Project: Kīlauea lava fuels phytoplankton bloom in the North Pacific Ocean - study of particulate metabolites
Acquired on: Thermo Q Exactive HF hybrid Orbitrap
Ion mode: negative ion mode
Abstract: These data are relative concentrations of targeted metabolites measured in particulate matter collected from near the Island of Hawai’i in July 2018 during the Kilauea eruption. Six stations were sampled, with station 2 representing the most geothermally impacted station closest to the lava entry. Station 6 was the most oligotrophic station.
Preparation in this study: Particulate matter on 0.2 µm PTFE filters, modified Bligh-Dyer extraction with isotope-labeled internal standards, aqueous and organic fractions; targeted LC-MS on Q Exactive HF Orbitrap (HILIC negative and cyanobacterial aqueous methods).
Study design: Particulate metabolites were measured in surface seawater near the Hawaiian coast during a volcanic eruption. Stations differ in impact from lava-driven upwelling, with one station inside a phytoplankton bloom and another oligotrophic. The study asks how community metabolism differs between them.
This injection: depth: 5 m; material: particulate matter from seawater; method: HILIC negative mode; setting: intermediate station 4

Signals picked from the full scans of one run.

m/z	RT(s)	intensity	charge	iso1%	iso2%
253.145	101	5.0e5	-	-	-
186.154	101	5.0e5	-	-	-
209.154	101	4.6e5	-	-	-
157.123	105	2.4e6	1	10	-
172.138	105	1.3e6	1	9	-
173.118	105	5.4e5	-	-	-
177.092	108	4.5e5	-	-	-
61.987	109	3.5e6	-	-	-
143.107	110	1.2e6	1	9	-
479.791	111	3.6e5	-	-	-
277.910	112	4.4e5	-	-	-
276.911	112	3.9e5	-	-	-
183.102	115	3.8e5	-	-	-
129.091	120	6.2e5	-	-	-
242.176	121	1.7e6	1	14	-
207.012	121	7.6e5	1	13	-
61.987	122	3.5e6	-	-	-
171.102	122	5.7e5	-	-	-
60.983	125	6.1e5	-	-	-
383.096	126	1.0e6	1	16	-
93.033	128	4.0e5	-	-	-
199.007	129	1.1e6	-	-	-
228.160	130	3.7e5	-	-	-
180.033	131	6.3e5	-	-	-
297.135	132	3.8e5	-	-	-
115.075	133	3.0e6	1	8	-
171.011	134	5.4e5	-	-	-
91.021	135	4.6e7	1	2	3
74.990	135	7.6e6	-	-	-
92.020	135	2.3e6	-	-	-
93.000	135	2.0e6	-	-	-
75.961	135	3.8e5	-	-	-
131.070	137	1.9e6	-	-	-
157.086	137	4.2e5	-	-	-
529.058	137	3.9e5	-	-	-
135.044	137	3.7e5	-	-	-
237.124	138	1.9e6	-	-	-
101.060	138	1.2e6	-	-	-
173.118	138	6.2e5	-	-	-
531.055	138	6.0e5	-	-	-
309.102	139	4.6e5	-	-	-
169.008	139	3.8e5	-	-	-
60.983	139	5.4e5	-	-	-
170.996	140	6.2e5	-	-	-
209.045	141	8.1e5	-	-	-
74.993	141	4.1e5	-	-	-
60.983	143	4.6e5	-	-	-
116.927	146	2.0e6	-	-	-
106.040	148	8.6e5	-	-	-
60.983	149	5.4e5	-	-	-
60.983	162	6.1e5	-	-	-
60.983	169	5.1e5	-	-	-
61.987	170	3.2e6	-	-	-
106.040	176	6.7e5	-	-	-
61.987	177	2.7e6	-	-	-
61.001	177	4.6e5	-	-	-
124.990	179	3.5e6	1	3	4
96.959	179	2.5e6	-	-	-
61.115	179	4.0e5	-	-	-
60.869	179	3.9e5	-	-	-
60.983	182	5.2e5	-	-	-
61.987	183	2.9e6	-	-	-
337.906	183	4.1e6	-	-	-
114.935	183	2.2e6	-	-	-
339.904	183	1.7e6	1	3	-
116.933	183	9.8e5	-	-	-
121.028	183	4.1e5	-	-	-
560.876	184	4.2e5	-	-	-
123.901	184	3.7e5	-	-	-
106.040	192	6.4e5	-	-	-
182.012	195	3.6e5	-	-	-
60.983	196	6.2e5	-	-	-
61.001	197	4.0e5	-	-	-
61.987	200	3.2e6	-	-	-
106.040	201	1.5e6	-	-	-
83.024	201	5.4e5	-	-	-
107.035	201	4.4e5	-	-	-
60.983	203	5.0e5	-	-	-
126.904	205	3.7e5	-	-	-
196.910	207	8.9e5	-	-	-
106.040	219	6.6e5	-	-	-
87.044	219	3.9e5	-	-	-
61.987	221	3.4e6	-	-	-
169.069	221	3.7e5	-	-	-
106.040	227	7.9e5	-	-	-
60.983	227	5.1e5	-	-	-
61.987	230	3.3e6	-	-	-
60.869	234	3.8e5	-	-	-
61.987	235	3.0e6	-	-	-
60.983	235	6.1e5	-	-	-
61.001	236	5.1e5	-	-	-
60.983	242	5.9e5	-	-	-
61.987	242	3.2e6	-	-	-
110.975	245	2.7e6	-	-	-
186.006	246	3.9e5	-	-	-
339.904	249	1.5e6	-	-	-
337.906	252	3.4e6	-	-	-
116.933	252	7.7e5	-	-	-
61.987	253	3.0e6	-	-	-
114.935	254	1.5e6	-	-	-
82.953	254	8.7e5	-	-	-
61.115	258	4.0e5	-	-	-
61.987	261	3.1e6	-	-	-
76.969	262	2.0e6	-	-	-
60.983	262	6.2e5	-	-	-
261.096	263	5.0e5	-	-	-
60.983	270	5.5e5	-	-	-
106.040	273	5.1e5	-	-	-
60.983	274	5.7e5	-	-	-
61.987	281	3.4e6	-	-	-
154.947	283	1.3e6	-	-	-
61.115	284	4.4e5	-	-	-
60.869	284	4.1e5	-	-	-
134.046	285	9.5e5	1	10	-
93.000	285	8.9e5	-	-	-
194.076	285	3.7e5	-	-	-
61.987	286	3.4e6	-	-	-
96.976	288	3.7e5	-	-	-
106.040	289	9.8e5	-	-	-
61.987	292	3.2e6	-	-	-
60.983	294	6.0e5	-	-	-
172.957	296	1.8e6	-	-	-
61.115	298	4.0e5	-	-	-
60.870	301	3.7e5	-	-	-
126.904	305	1.2e7	-	-	-
215.838	306	3.7e5	-	-	-
316.739	307	8.5e5	-	-	-
318.738	307	5.3e5	-	-	-
60.983	309	5.1e5	-	-	-
71.013	311	7.6e5	-	-	-
61.987	314	2.4e7	-	-	-
146.965	314	5.8e5	-	-	-
209.949	315	1.3e6	1	14	15
106.040	316	5.9e5	-	-	-
60.983	316	5.8e5	-	-	-
235.954	316	4.3e5	-	-	-
114.935	321	9.1e5	-	-	-
283.265	325	1.3e6	1	23	-
96.976	326	4.2e5	-	-	-
106.040	327	6.4e5	-	-	-
61.115	331	3.9e5	-	-	-
60.869	331	3.8e5	-	-	-
106.040	333	1.1e6	-	-	-
172.007	337	5.9e5	-	-	-
61.987	337	3.6e6	-	-	-
179.087	337	2.4e6	1	7	-
60.983	348	5.1e5	-	-	-
194.905	349	9.5e5	-	-	-
111.019	349	3.8e5	-	-	-
60.983	357	5.2e5	-	-	-
61.987	358	3.2e6	-	-	-
61.001	369	5.7e5	-	-	-
60.983	375	6.0e5	-	-	-
61.987	376	3.2e6	-	-	-
106.040	382	3.7e5	-	-	-
61.987	383	3.9e6	-	-	-
60.983	384	6.6e5	-	-	-
94.979	386	1.5e7	1	2	1
89.023	386	8.2e5	-	-	-
60.983	389	5.7e5	-	-	-
79.956	389	4.5e5	-	-	-
60.983	397	5.1e5	-	-	-
96.976	397	4.0e5	-	-	-
140.985	399	4.2e5	-	-	-
60.983	402	4.3e5	-	-	-
61.987	404	3.5e6	-	-	-
106.040	406	1.1e6	-	-	-
60.983	408	4.8e5	-	-	-
60.869	409	3.7e5	-	-	-
61.115	411	3.9e5	-	-	-
61.987	414	3.3e6	-	-	-
60.983	414	5.8e5	-	-	-
60.983	418	5.5e5	-	-	-
96.976	419	4.1e5	-	-	-
61.115	423	3.8e5	-	-	-
96.976	424	4.2e5	-	-	-
130.086	424	3.8e5	-	-	-
106.040	425	6.6e5	-	-	-
232.925	427	4.0e5	-	-	-
61.987	431	3.3e6	-	-	-
172.957	431	3.1e6	-	-	-
154.947	431	2.2e6	-	-	-
106.040	433	6.7e5	-	-	-
60.983	435	5.6e5	-	-	-
96.976	439	3.8e5	-	-	-
60.983	440	5.4e5	-	-	-
160.061	440	5.2e5	-	-	-
169.098	440	4.0e5	-	-	-
96.959	440	3.9e5	-	-	-
126.997	441	6.1e5	-	-	-
166.054	442	5.4e6	-	-	-
61.987	442	4.7e6	-	-	-
239.140	442	4.2e5	-	-	-
60.983	443	6.0e5	-	-	-
79.956	445	8.3e5	-	-	-
60.869	445	4.2e5	-	-	-
124.990	446	2.2e7	1	3	14
60.992	447	4.2e8	-	-	-
60.008	447	1.8e6	-	-	-
62.996	448	4.8e6	-	-	-
116.071	448	4.8e5	-	-	-
106.040	449	7.1e5	-	-	-
114.935	450	5.7e5	-	-	-
106.980	450	4.9e5	-	-	-
60.869	450	4.9e5	-	-	-
128.034	450	2.9e6	1	6	-
123.901	452	4.0e5	-	-	-
61.987	453	3.3e6	-	-	-
61.115	453	5.4e5	-	-	-
60.983	455	6.9e5	-	-	-
61.996	455	5.7e5	-	-	-
114.935	455	5.6e5	-	-	-
76.969	456	2.7e6	-	-	-
96.976	456	5.3e5	-	-	-
162.041	457	8.3e5	1	11	-
61.001	458	7.0e5	-	-	-
139.016	463	7.8e5	-	-	-
61.995	466	6.4e6	-	-	-
60.983	466	7.8e5	-	-	-
106.040	466	6.6e5	-	-	-
61.987	467	3.2e6	-	-	-
95.979	470	7.4e5	-	-	-
60.869	471	3.9e5	-	-	-
106.040	473	5.4e5	-	-	-
61.001	477	6.0e5	-	-	-
61.987	479	3.1e6	-	-	-
60.983	481	5.0e5	-	-	-
106.040	482	2.4e6	-	-	-
107.035	482	7.6e5	-	-	-
83.024	482	6.5e5	-	-	-
109.040	482	5.0e5	-	-	-
90.970	483	5.4e5	-	-	-
170.996	486	7.9e5	-	-	-
154.947	490	1.9e6	-	-	-
194.905	492	8.6e5	-	-	-
60.983	492	5.4e5	-	-	-
560.876	498	6.5e5	-	-	-
160.097	502	5.6e5	-	-	-
330.862	502	3.9e5	1	21	104
106.040	502	1.1e6	-	-	-
133.015	503	3.9e5	-	-	-
150.041	504	2.6e6	-	-	-
252.884	506	2.0e6	-	-	-
182.824	507	2.3e6	-	-	-
254.882	507	2.0e6	-	-	-
303.681	507	1.4e6	-	-	-
184.822	507	1.1e6	-	-	-
305.679	507	7.1e5	-	-	-
180.826	508	1.1e6	-	-	-
169.849	510	8.9e5	-	-	-
294.689	510	8.6e5	-	-	-
162.840	510	5.7e5	-	-	-
160.842	511	1.1e6	-	-	-
158.844	511	5.3e5	-	-	-
60.983	518	6.1e5	-	-	-
180.841	520	1.1e6	-	-	-
266.735	523	6.4e6	-	-	-
142.916	523	4.4e6	-	-	-
61.115	523	3.9e5	-	-	-
224.763	524	1.3e6	-	-	-
80.916	525	1.2e8	-	-	-
78.918	525	9.3e7	-	-	-
248.973	525	7.2e7	1	2	-
296.688	525	2.7e6	-	-	-
298.686	525	2.7e6	-	-	-
392.820	525	2.3e6	-	-	-
390.821	525	1.7e6	-	-	-
294.690	525	1.6e6	-	-	-
300.684	525	1.3e6	-	-	-
394.818	525	5.9e5	-	-	-
154.947	525	4.7e5	-	-	-
302.681	525	4.5e5	-	-	-
249.970	525	4.3e5	-	-	-
299.685	525	4.1e5	-	-	-
172.957	525	3.7e5	-	-	-
264.737	527	1.6e7	1	11	-
262.739	527	1.5e7	-	-	-
260.741	527	4.7e6	-	-	-
222.765	527	1.6e6	-	-	-
178.843	527	1.2e6	-	-	-
220.767	527	6.9e5	-	-	-
61.001	527	6.3e5	-	-	-
140.918	528	4.2e6	-	-	-
155.001	528	5.6e5	-	-	-
268.732	529	6.4e5	-	-	-
95.979	531	4.2e5	-	-	-
263.740	532	1.8e6	-	-	-
261.742	532	6.4e5	-	-	-
267.735	536	5.6e5	-	-	-
182.824	545	2.2e6	-	-	-
167.851	545	6.0e5	-	-	-
180.826	546	1.1e6	-	-	-
184.822	546	1.0e6	-	-	-
90.970	548	7.7e5	-	-	-
337.906	549	1.0e6	-	-	-
60.983	549	6.0e5	-	-	-
339.904	551	4.5e5	-	-	-
74.993	552	1.9e6	-	-	-
90.970	553	7.5e5	-	-	-
132.983	553	3.7e5	-	-	-
348.870	555	5.7e5	-	-	-
106.040	557	7.8e5	-	-	-
346.872	557	7.2e5	-	-	-
123.901	557	5.4e5	-	-	-
178.815	557	4.3e5	-	-	-
169.833	564	6.1e5	-	-	-
167.836	565	5.3e5	-	-	-
60.983	565	4.6e5	-	-	-
96.969	567	5.1e5	-	-	-
132.867	568	2.2e6	-	-	-
134.894	568	1.5e6	-	-	-
136.891	568	4.7e5	-	-	-
129.892	570	1.8e6	-	-	-
134.864	570	1.8e6	-	-	-
136.862	570	7.6e5	-	-	-
155.910	571	1.8e6	1	13	79
253.093	571	9.3e5	1	11	-
244.083	572	1.6e6	-	-	-
289.070	573	2.3e6	1	10	33
129.892	574	2.4e6	-	-	-
106.040	575	5.4e5	-	-	-
131.889	577	3.3e6	-	-	-
132.867	579	2.4e6	-	-	-
230.904	579	5.9e5	-	-	-
226.809	579	8.2e5	1	23	44
129.892	580	3.8e6	-	-	-
92.959	581	6.2e5	-	-	-
222.815	581	5.1e5	-	-	-
106.040	583	6.6e5	-	-	-
166.036	585	1.0e6	1	6	-
210.931	587	1.3e6	-	-	-
208.934	588	3.3e6	-	-	-
98.966	588	5.7e5	-	-	-
172.957	588	5.4e5	-	-	-
312.909	589	5.0e5	-	-	-
160.841	590	6.1e6	-	-	-
162.838	590	6.0e6	-	-	-
197.807	590	2.4e6	-	-	-
174.839	590	1.0e6	-	-	-
172.841	590	6.4e5	-	-	-
176.836	590	5.6e5	-	-	-
164.839	590	3.9e5	-	-	-
133.886	593	2.1e6	-	-	-
258.921	595	3.6e5	-	-	-
232.925	596	2.2e6	-	-	-
288.909	596	9.2e5	-	-	-
154.947	597	4.3e5	-	-	-
286.912	598	1.9e6	-	-	-
212.940	598	9.5e5	1	12	89
310.902	602	3.8e5	1	21	-
162.838	603	4.6e6	-	-	-
133.886	603	2.6e6	-	-	-
364.890	603	4.4e5	-	-	-
292.892	603	4.1e5	-	-	-
212.948	605	6.8e5	-	-	-
155.001	606	3.0e6	1	5	5
94.924	606	5.1e5	-	-	-
340.003	608	8.6e5	1	19	-
62.996	609	1.0e6	-	-	-
150.055	609	7.7e5	1	10	-
244.083	611	1.6e7	1	11	1
338.006	611	1.1e6	1	21	-
133.886	611	2.5e6	-	-	-
106.040	611	4.6e5	-	-	-
96.969	612	1.8e6	-	-	-
196.064	617	5.1e5	1	9	-
246.057	618	1.1e6	-	-	-
248.054	618	3.9e5	-	-	-
289.070	619	6.9e5	1	11	32
126.903	619	4.4e5	-	-	-
112.922	621	1.5e6	-	-	-
217.048	621	1.5e6	1	7	35
98.966	621	8.0e5	-	-	-
144.869	624	2.9e6	-	-	-
114.919	624	3.8e5	1	12	-
110.925	625	2.0e6	-	-	-
94.924	627	6.4e5	-	-	-
106.040	628	4.9e5	-	-	-
133.886	630	2.9e6	-	-	-
61.987	630	8.9e5	-	-	-
287.125	632	4.3e5	1	13	-
94.924	635	6.2e5	-	-	-
133.886	636	3.2e6	-	-	-
92.927	636	9.5e5	-	-	-
327.120	642	8.5e5	1	16	-
167.020	645	8.2e6	1	6	1
94.924	646	5.8e5	-	-	-
154.017	647	1.1e6	1	4	-
98.966	647	6.0e5	-	-	-
245.043	648	1.1e6	1	6	-
142.972	650	7.3e5	-	-	-
243.099	654	7.0e5	1	12	-
135.029	654	4.9e5	-	-	-
203.056	654	4.4e5	-	-	-
232.925	655	9.3e5	-	-	-
72.942	656	1.7e6	-	-	-
142.972	656	1.2e6	-	-	-
140.975	656	1.2e6	-	-	-
87.971	656	1.0e6	-	-	-
89.968	656	7.3e5	-	-	-
